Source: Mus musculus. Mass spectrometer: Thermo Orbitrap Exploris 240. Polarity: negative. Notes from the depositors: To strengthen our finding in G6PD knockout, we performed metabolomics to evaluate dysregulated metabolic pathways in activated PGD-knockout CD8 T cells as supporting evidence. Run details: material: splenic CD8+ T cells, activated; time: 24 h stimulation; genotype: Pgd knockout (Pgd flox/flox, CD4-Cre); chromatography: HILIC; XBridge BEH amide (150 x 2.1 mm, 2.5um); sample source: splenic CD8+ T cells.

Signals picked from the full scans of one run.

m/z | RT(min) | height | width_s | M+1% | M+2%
179.056 | 11.35 | 1.0e8 | 25 | 7 | 27
239.077 | 11.35 | 1.5e7 | 15 | 8 | 26
113.025 | 11.35 | 1.2e7 | 10 | - | -
119.035 | 11.35 | 1.2e7 | 6 | 5 | 5
361.125 | 11.35 | 8.1e6 | 22 | 11 | 12
149.046 | 11.35 | 2.3e6 | 25 | 17 | 11
143.035 | 11.38 | 8.6e6 | 11 | 6 | 23
115.031 | 11.38 | 2.7e6 | 17 | 3 | -
85.029 | 11.38 | 8.8e5 | 8 | - | -
101.024 | 11.40 | 2.0e7 | 13 | - | -
71.014 | 11.40 | 1.5e7 | 6 | 4 | 11
87.009 | 11.40 | 2.4e6 | 14 | 3 | 5
145.014 | 11.40 | 1.1e6 | 13 | 6 | -
141.017 | 11.42 | 1.9e6 | 25 | - | -
71.014 | 11.45 | 1.3e7 | 6 | 5 | 1
113.025 | 11.45 | 1.0e7 | 8 | - | -
294.120 | 11.52 | 3.5e6 | 18 | 12 | 23
89.024 | 11.54 | 2.0e7 | 6 | - | -
113.025 | 11.54 | 7.1e6 | 6 | - | -
114.056 | 11.54 | 5.0e6 | 15 | 4 | -
367.104 | 11.54 | 4.4e6 | 24 | 12 | -
369.111 | 11.54 | 2.3e6 | 24 | 10 | 11
91.031 | 11.56 | 1.8e6 | 10 | - | -
89.024 | 11.59 | 1.6e7 | 6 | - | -
114.056 | 11.59 | 4.5e6 | 11 | - | -
115.004 | 11.59 | 1.4e6 | 6 | 4 | -
366.108 | 11.59 | 1.1e6 | 24 | - | -
114.056 | 11.63 | 2.9e6 | 4 | - | -
89.024 | 11.66 | 6.4e6 | 6 | - | -
115.004 | 11.66 | 1.7e6 | 4 | 4 | -
141.017 | 12.02 | 1.1e6 | 11 | - | -
141.017 | 12.21 | 1.3e6 | 23 | - | -
195.051 | 12.27 | 2.4e7 | 18 | 7 | 10
94.981 | 12.27 | 9.3e5 | 38 | - | -
89.024 | 12.30 | 2.1e6 | 31 | - | -
118.023 | 12.41 | 1.3e6 | 9 | - | -
118.051 | 12.43 | 9.6e5 | 6 | - | -
130.051 | 12.46 | 1.2e6 | 5 | - | -
117.019 | 12.48 | 2.7e7 | 8 | 0 | 1
73.030 | 12.48 | 2.9e6 | 10 | 3 | -
73.030 | 12.50 | 2.9e6 | 8 | 3 | -
117.019 | 12.52 | 2.3e7 | 7 | 0 | 1
118.023 | 12.55 | 1.1e6 | 10 | - | -
88.040 | 12.55 | 1.0e6 | 5 | - | -
130.051 | 12.57 | 2.9e6 | 7 | - | -
197.057 | 12.59 | 1.1e6 | 20 | - | -
147.030 | 12.59 | 9.4e5 | 12 | 5 | 1
174.041 | 12.61 | 1.8e6 | 10 | 7 | 1
195.051 | 12.64 | 1.2e7 | 12 | - | -
118.051 | 12.64 | 3.6e6 | 14 | 4 | -
130.051 | 12.64 | 3.6e6 | 5 | 5 | -
88.040 | 12.64 | 1.6e6 | 8 | 2 | -
141.017 | 12.66 | 1.1e6 | 12 | - | -
118.051 | 12.75 | 2.8e6 | 8 | - | -
130.051 | 12.75 | 2.6e6 | 7 | - | -
89.024 | 12.75 | 1.8e6 | 8 | - | -
88.040 | 12.75 | 1.4e6 | 7 | - | -
89.024 | 12.82 | 1.9e6 | 13 | - | -
141.017 | 12.86 | 1.3e6 | 12 | - | -
115.004 | 12.97 | 1.5e6 | 11 | 3 | -
133.014 | 13.00 | 2.0e7 | 14 | 5 | 1
352.995 | 13.02 | 3.1e6 | 6 | 10 | 56
356.991 | 13.02 | 1.2e6 | 6 | 9 | 2
134.895 | 13.02 | 1.0e6 | 6 | - | -
146.046 | 13.06 | 2.8e7 | 5 | 6 | 1
89.024 | 13.06 | 2.2e6 | 19 | - | -
74.025 | 13.06 | 1.3e6 | 6 | - | -
145.062 | 13.08 | 8.7e6 | 6 | - | -
131.046 | 13.08 | 1.7e6 | 5 | 3 | -
128.036 | 13.08 | 1.6e6 | 10 | 4 | -
315.081 | 13.08 | 1.5e6 | 8 | 10 | 2
145.062 | 13.10 | 8.7e6 | 9 | - | -
104.035 | 13.17 | 3.0e6 | 4 | 3 | -
115.004 | 13.17 | 1.3e6 | 17 | - | -
132.030 | 13.21 | 1.1e7 | 8 | 4 | 1
104.035 | 13.21 | 2.9e6 | 8 | 3 | -
89.024 | 13.24 | 2.9e6 | 15 | - | -
247.971 | 13.24 | 1.7e6 | 17 | 7 | 39
174.937 | 13.33 | 1.2e6 | 9 | - | -
96.960 | 13.35 | 4.4e7 | 4 | 0 | 3
194.927 | 13.35 | 3.2e7 | 5 | 0 | 9
216.909 | 13.35 | 9.6e5 | 8 | - | -
96.960 | 13.37 | 3.1e7 | 4 | 0 | 4
173.009 | 13.37 | 2.7e6 | 8 | 7 | 2
129.019 | 13.37 | 1.7e6 | 8 | 5 | -
316.117 | 13.39 | 1.2e6 | 8 | 9 | 1
389.050 | 13.41 | 1.1e6 | 5 | - | -
291.084 | 13.43 | 4.1e6 | 6 | 11 | -
89.025 | 13.46 | 3.1e6 | 6 | 3 | -
329.031 | 13.46 | 2.5e6 | 6 | 11 | 2
133.015 | 13.46 | 1.4e6 | 6 | - | -
194.906 | 13.48 | 9.4e5 | 10 | - | -
141.017 | 13.51 | 1.2e6 | 17 | - | -
239.017 | 13.57 | 2.4e6 | 8 | 6 | 9
195.051 | 13.57 | 1.2e6 | 11 | - | -
179.056 | 13.60 | 1.2e6 | 5 | - | -
96.970 | 13.67 | 4.8e7 | 6 | - | -
239.077 | 13.67 | 1.0e7 | 8 | 9 | 1
179.056 | 13.67 | 9.6e6 | 7 | 6 | 1
277.033 | 13.67 | 2.0e6 | 7 | 7 | 2
194.946 | 13.70 | 2.2e7 | 7 | 0 | 2
191.020 | 13.70 | 1.4e7 | 9 | 7 | 1
78.959 | 13.70 | 1.0e7 | 6 | - | -
292.924 | 13.70 | 6.5e6 | 9 | 0 | 2
196.895 | 13.70 | 2.3e6 | 7 | - | -
89.024 | 13.70 | 2.3e6 | 17 | - | -
390.899 | 13.70 | 1.4e6 | 9 | - | -
96.970 | 13.72 | 5.8e7 | 6 | 0 | 1
176.936 | 13.72 | 1.4e7 | 9 | 0 | 1
78.959 | 13.72 | 9.7e6 | 10 | - | -
275.018 | 13.72 | 9.2e6 | 7 | 6 | 13
372.993 | 13.72 | 1.9e6 | 7 | 6 | 14
425.080 | 13.72 | 1.8e6 | 7 | 13 | 8
481.000 | 13.72 | 9.7e5 | 7 | 13 | 44
505.988 | 13.75 | 4.5e6 | 9 | 20 | 8
96.970 | 13.77 | 6.1e7 | 13 | 0 | 1
89.024 | 13.77 | 2.3e6 | 6 | - | -
338.987 | 13.77 | 1.1e6 | 9 | 9 | 25
482.961 | 13.79 | 1.5e6 | 9 | 22 | 11
96.970 | 13.87 | 1.5e7 | 9 | - | -
78.959 | 13.90 | 2.2e6 | 18 | - | -
89.024 | 13.92 | 1.8e6 | 6 | - | -
96.970 | 14.02 | 7.5e6 | 16 | - | -
242.080 | 14.02 | 2.6e6 | 11 | 8 | 1
89.024 | 14.02 | 2.4e6 | 22 | - | -
168.043 | 14.02 | 1.7e6 | 11 | 4 | 1
94.981 | 14.09 | 9.0e5 | 6 | - | -
254.913 | 14.16 | 9.7e5 | 35 | - | -
94.981 | 14.22 | 9.4e5 | 7 | - | -
89.025 | 14.27 | 1.4e6 | 9 | - | -
174.947 | 14.33 | 9.3e5 | 32 | - | -
96.970 | 14.36 | 3.9e6 | 18 | - | -
156.991 | 14.59 | 6.1e6 | 8 | 4 | 8
94.981 | 14.65 | 1.1e6 | 9 | - | -
96.970 | 14.68 | 3.2e6 | 7 | - | -
89.024 | 14.68 | 1.7e6 | 13 | - | -
96.970 | 14.73 | 3.2e6 | 24 | - | -
94.981 | 14.73 | 1.2e6 | 17 | - | -
114.980 | 14.73 | 1.0e6 | 7 | - | -
158.970 | 14.83 | 9.9e5 | 16 | - | -
156.991 | 14.93 | 1.8e7 | 18 | 5 | 7
236.861 | 14.95 | 1.5e6 | 27 | 2 | 21
114.980 | 14.95 | 1.3e6 | 23 | - | -
294.903 | 14.95 | 1.3e6 | 25 | 5 | 21
141.017 | 14.95 | 1.2e6 | 13 | - | -
158.970 | 14.95 | 1.1e6 | 13 | 3 | -
252.893 | 14.95 | 1.0e6 | 26 | 3 | 21
96.970 | 14.97 | 3.0e6 | 22 | - | -
194.947 | 14.97 | 9.7e5 | 29 | 2 | -
89.024 | 14.99 | 2.0e6 | 30 | - | -
158.989 | 14.99 | 1.4e6 | 11 | 3 | 1
89.024 | 15.04 | 1.7e6 | 6 | - | -
278.929 | 15.14 | 1.2e6 | 9 | 5 | 15
99.006 | 15.15 | 4.8e6 | 4 | - | -
223.020 | 15.15 | 2.6e6 | 4 | - | -
204.971 | 15.17 | 1.2e6 | 4 | - | -
220.945 | 15.19 | 1.2e6 | 7 | 4 | 7
99.006 | 15.21 | 6.4e6 | 3 | - | -
262.955 | 15.21 | 2.6e6 | 12 | 5 | 7
94.981 | 15.23 | 1.3e6 | 13 | - | -
278.987 | 15.23 | 1.1e6 | 13 | 6 | 8
302.948 | 15.23 | 9.8e5 | 10 | 5 | 6
141.017 | 15.24 | 1.3e8 | 6 | 5 | -
344.957 | 15.24 | 1.7e6 | 13 | 8 | 6
181.010 | 15.26 | 5.0e6 | 7 | - | -
204.971 | 15.26 | 1.9e6 | 5 | - | -
127.001 | 15.26 | 1.0e6 | 7 | - | -
360.988 | 15.27 | 1.6e6 | 15 | 8 | 7
320.997 | 15.27 | 1.4e6 | 20 | - | -
426.960 | 15.27 | 1.3e6 | 14 | 9 | -
286.974 | 15.31 | 1.9e6 | 19 | 5 | -
89.024 | 15.31 | 1.5e6 | 9 | - | -
508.964 | 15.31 | 9.8e5 | 17 | - | -
402.999 | 15.34 | 1.2e6 | 23 | - | -
442.992 | 15.34 | 1.0e6 | 15 | 11 | -
352.944 | 15.34 | 8.8e5 | 17 | 7 | -
223.020 | 15.37 | 2.2e7 | 8 | - | -
181.010 | 15.37 | 6.5e6 | 6 | - | -
127.001 | 15.37 | 1.7e6 | 6 | - | -
141.013 | 15.37 | 1.5e6 | 7 | - | -
434.948 | 15.37 | 9.0e5 | 20 | 9 | -
181.009 | 15.41 | 7.0e6 | 4 | - | -
179.038 | 15.41 | 1.0e6 | 20 | - | -
119.017 | 15.41 | 9.6e5 | 20 | - | -
99.006 | 15.44 | 1.0e7 | 20 | - | -
116.973 | 15.47 | 2.5e6 | 4 | - | -
89.024 | 15.49 | 1.6e6 | 5 | - | -
223.020 | 15.50 | 3.5e7 | 8 | - | -
142.020 | 15.50 | 1.2e7 | 5 | - | -
532.983 | 15.50 | 2.3e6 | 36 | - | -
99.006 | 15.58 | 1.0e7 | 5 | - | -
227.693 | 15.58 | 9.3e5 | 5 | - | -
141.017 | 15.62 | 3.4e8 | 5 | - | -
99.006 | 15.64 | 1.0e7 | 8 | - | -
227.691 | 15.64 | 9.0e5 | 11 | - | -
565.969 | 15.70 | 9.3e5 | 30 | - | -
142.020 | 15.72 | 1.6e7 | 17 | - | -
141.014 | 15.72 | 3.4e6 | 22 | 4 | -
224.023 | 15.72 | 3.1e6 | 21 | 18 | -
141.017 | 15.76 | 3.9e8 | 12 | 4 | 1
